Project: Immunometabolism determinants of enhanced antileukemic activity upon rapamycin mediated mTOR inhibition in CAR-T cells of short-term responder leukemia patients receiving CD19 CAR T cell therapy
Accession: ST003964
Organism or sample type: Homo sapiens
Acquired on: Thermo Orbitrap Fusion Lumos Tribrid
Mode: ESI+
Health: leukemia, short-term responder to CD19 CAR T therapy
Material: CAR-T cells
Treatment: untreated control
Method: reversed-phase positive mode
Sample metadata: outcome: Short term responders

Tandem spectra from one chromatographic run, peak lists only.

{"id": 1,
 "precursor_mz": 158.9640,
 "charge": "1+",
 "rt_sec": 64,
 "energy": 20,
 "moz": [90.976],
 "I": [10000]}

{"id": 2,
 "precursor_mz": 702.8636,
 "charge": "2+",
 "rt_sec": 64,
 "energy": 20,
 "moz": [158.964,226.951,294.939,362.926,430.913,498.901,566.888,634.876,702.863,770.850],
 "I": [249,2932,676,5317,10000,1854,901,483,438,302]}

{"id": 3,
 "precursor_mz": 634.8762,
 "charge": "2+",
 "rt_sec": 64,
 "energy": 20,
 "moz": [90.976,158.964,226.951,294.939,362.926,430.913,431.916,498.900,566.888,634.875,702.862],
 "I": [327,926,10000,894,9482,8584,215,1373,803,446,366]}

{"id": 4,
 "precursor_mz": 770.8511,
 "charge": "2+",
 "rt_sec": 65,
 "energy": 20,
 "moz": [158.964,226.951,294.939,362.926,430.913,431.916,498.901,566.888,634.875,702.862,770.849,838.837,906.824],
 "I": [280,2676,289,5552,10000,225,4658,2515,885,655,520,384,235]}

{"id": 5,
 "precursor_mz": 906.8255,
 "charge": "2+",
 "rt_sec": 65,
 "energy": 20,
 "moz": [158.964,226.951,362.926,430.913,431.917,498.900,499.904,566.887,567.891,634.875,635.878,702.862,770.849,838.836,906.823,974.810,1042.798,1110.784],
 "I": [573,3901,4006,10000,290,9702,353,9121,359,5869,299,3811,1696,1112,1179,744,651,469]}

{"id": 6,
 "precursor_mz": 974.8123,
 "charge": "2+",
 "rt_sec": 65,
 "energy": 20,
 "moz": [158.964,226.951,294.938,362.926,430.913,498.900,566.887,634.875,702.862,770.849,838.836,906.823,974.810,1042.797,1110.785,1178.770,1246.759],
 "I": [483,3042,217,1871,7129,4138,10000,6587,6260,2479,1127,1031,930,978,973,627,313]}

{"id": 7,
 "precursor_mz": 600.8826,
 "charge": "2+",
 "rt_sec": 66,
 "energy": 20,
 "moz": [90.976,158.964,226.951,294.939,362.926,430.913,464.806,498.900,566.888,634.875,702.862,770.850],
 "I": [829,1941,10000,574,4832,6646,285,2489,2725,1321,895,221]}

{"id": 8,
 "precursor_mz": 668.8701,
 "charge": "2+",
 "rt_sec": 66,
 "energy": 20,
 "moz": [90.976,149.607,149.620,158.964,226.951,294.939,362.926,430.913,486.809,498.901,532.795,554.797,566.888,622.783,634.876,702.862,770.850,838.837],
 "I": [908,438,425,1924,10000,615,5088,6768,231,2830,557,909,3613,591,2588,2642,1233,399]}

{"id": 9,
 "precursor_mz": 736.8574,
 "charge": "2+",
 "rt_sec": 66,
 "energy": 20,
 "moz": [158.964,226.951,242.925,294.939,362.926,430.913,498.900,532.793,554.795,566.887,600.781,622.783,634.874,690.770,702.862,770.849,838.836,906.822],
 "I": [1971,10000,751,653,4233,6245,2573,2012,806,3293,1503,2834,2791,1069,3936,2454,1478,779]}

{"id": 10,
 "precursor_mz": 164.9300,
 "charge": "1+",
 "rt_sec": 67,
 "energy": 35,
 "moz": [62.982],
 "I": [10000]}

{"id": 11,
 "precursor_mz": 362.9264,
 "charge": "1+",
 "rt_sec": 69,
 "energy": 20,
 "moz": [54.026,80.008,134.864,185.960,202.008,244.871,246.867,281.294],
 "I": [7891,7891,7793,9409,9434,10000,9614,8232]}

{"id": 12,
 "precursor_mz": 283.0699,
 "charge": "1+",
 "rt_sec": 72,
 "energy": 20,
 "moz": [52.960,74.911,78.895,104.014,120.966,149.132,149.895,164.930,167.031,186.912,281.182,283.070],
 "I": [143,137,114,125,176,137,143,2144,155,213,140,10000]}

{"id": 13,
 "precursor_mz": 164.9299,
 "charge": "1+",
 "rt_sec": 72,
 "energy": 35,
 "moz": [43.018,62.982],
 "I": [246,10000]}

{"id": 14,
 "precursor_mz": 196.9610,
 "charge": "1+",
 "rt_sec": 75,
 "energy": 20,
 "moz": [80.948,98.984],
 "I": [427,10000]}

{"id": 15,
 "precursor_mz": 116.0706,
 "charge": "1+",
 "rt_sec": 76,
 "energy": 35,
 "moz": [70.065],
 "I": [10000]}

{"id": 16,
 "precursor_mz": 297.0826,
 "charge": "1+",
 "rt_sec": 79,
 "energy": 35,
 "moz": [59.060,73.047,74.055,85.072,91.057,165.131,170.831,180.903,225.043,229.001,265.019,266.999,281.051,283.030],
 "I": [621,9629,586,523,9385,537,528,1075,2683,839,1760,3230,4912,10000]}

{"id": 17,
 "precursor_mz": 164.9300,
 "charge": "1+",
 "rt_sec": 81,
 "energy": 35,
 "moz": [43.018,62.982,90.947,91.054,164.929],
 "I": [341,10000,288,206,212]}

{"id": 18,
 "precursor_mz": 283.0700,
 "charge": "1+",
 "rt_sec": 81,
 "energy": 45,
 "moz": [55.054,56.021,62.982,63.029,83.942,164.930,176.003,268.979,283.070],
 "I": [1252,1267,1453,1406,1249,10000,1527,7002,2024]}

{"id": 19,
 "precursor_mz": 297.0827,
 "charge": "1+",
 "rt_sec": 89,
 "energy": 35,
 "moz": [54.076,68.942,69.070,73.047,75.026,85.873,91.057,95.095,104.144,150.070,192.934,225.043,265.020,266.999,281.051,283.030,284.031,288.158],
 "I": [498,448,493,8491,587,443,10000,476,445,487,453,2218,2495,1978,4651,9141,694,452]}

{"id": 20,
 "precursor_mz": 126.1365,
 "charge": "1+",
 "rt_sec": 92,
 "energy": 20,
 "moz": [43.018,43.054,62.095,72.937,81.033,81.070,90.903,108.913,109.101],
 "I": [8745,3396,3713,3010,3286,10000,8657,3994,6050]}

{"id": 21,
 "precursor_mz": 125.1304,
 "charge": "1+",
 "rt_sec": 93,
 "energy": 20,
 "moz": [61.092,79.054,97.065,125.130],
 "I": [10000,1573,1611,9478]}

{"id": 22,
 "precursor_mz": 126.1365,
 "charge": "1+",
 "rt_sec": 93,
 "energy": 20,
 "moz": [40.047,41.023,45.940,52.054,52.078,68.982,82.014,100.024,110.008,116.125],
 "I": [6172,4382,4712,5054,4761,5776,10000,5645,9126,4746]}

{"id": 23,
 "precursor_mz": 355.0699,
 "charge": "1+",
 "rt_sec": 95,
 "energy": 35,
 "moz": [61.010,62.990,73.047,74.046,74.050,75.026,75.043,91.057,92.057,92.060,93.037,93.054,268.978,269.978,285.009,286.010,287.007],
 "I": [263,266,9170,1587,923,308,367,10000,1815,1010,207,530,240,272,944,2092,580]}

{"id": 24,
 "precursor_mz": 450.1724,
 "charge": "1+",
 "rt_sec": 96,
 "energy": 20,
 "moz": [97.028,126.136,127.140,213.016,325.043],
 "I": [2573,10000,334,280,661]}

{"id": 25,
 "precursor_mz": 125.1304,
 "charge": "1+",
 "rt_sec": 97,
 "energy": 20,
 "moz": [44.311,46.668,55.571,60.924,62.163,68.042,73.249,73.690,79.124,89.939,92.445,99.465,101.213,110.829,113.345],
 "I": [261,253,311,252,233,237,262,237,10000,244,237,286,280,259,279]}

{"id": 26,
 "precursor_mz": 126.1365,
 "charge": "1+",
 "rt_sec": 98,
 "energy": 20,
 "moz": [61.092,62.089,78.883,80.032,89.940,92.090,112.060,126.136],
 "I": [800,321,208,345,412,171,168,10000]}

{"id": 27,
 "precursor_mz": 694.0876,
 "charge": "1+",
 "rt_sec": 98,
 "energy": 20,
 "moz": [136.062,348.070,349.073,370.052,371.055],
 "I": [840,10000,317,454,455]}

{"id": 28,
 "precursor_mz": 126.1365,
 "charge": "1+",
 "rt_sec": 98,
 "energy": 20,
 "moz": [43.018,53.063,60.069,81.070,90.903,99.003,109.101],
 "I": [10000,4963,5366,9165,7705,8149,8208]}

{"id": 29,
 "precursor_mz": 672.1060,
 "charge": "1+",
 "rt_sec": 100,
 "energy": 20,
 "moz": [136.061,347.025,348.028,348.070,349.072],
 "I": [1075,263,360,10000,317]}

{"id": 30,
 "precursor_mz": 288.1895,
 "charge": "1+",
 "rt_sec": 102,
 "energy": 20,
 "moz": [74.937,80.883,126.136,127.140,138.136,139.140,177.859,225.176,243.187,253.171,271.182],
 "I": [493,448,1746,1699,1812,2224,449,2006,1471,2966,10000]}
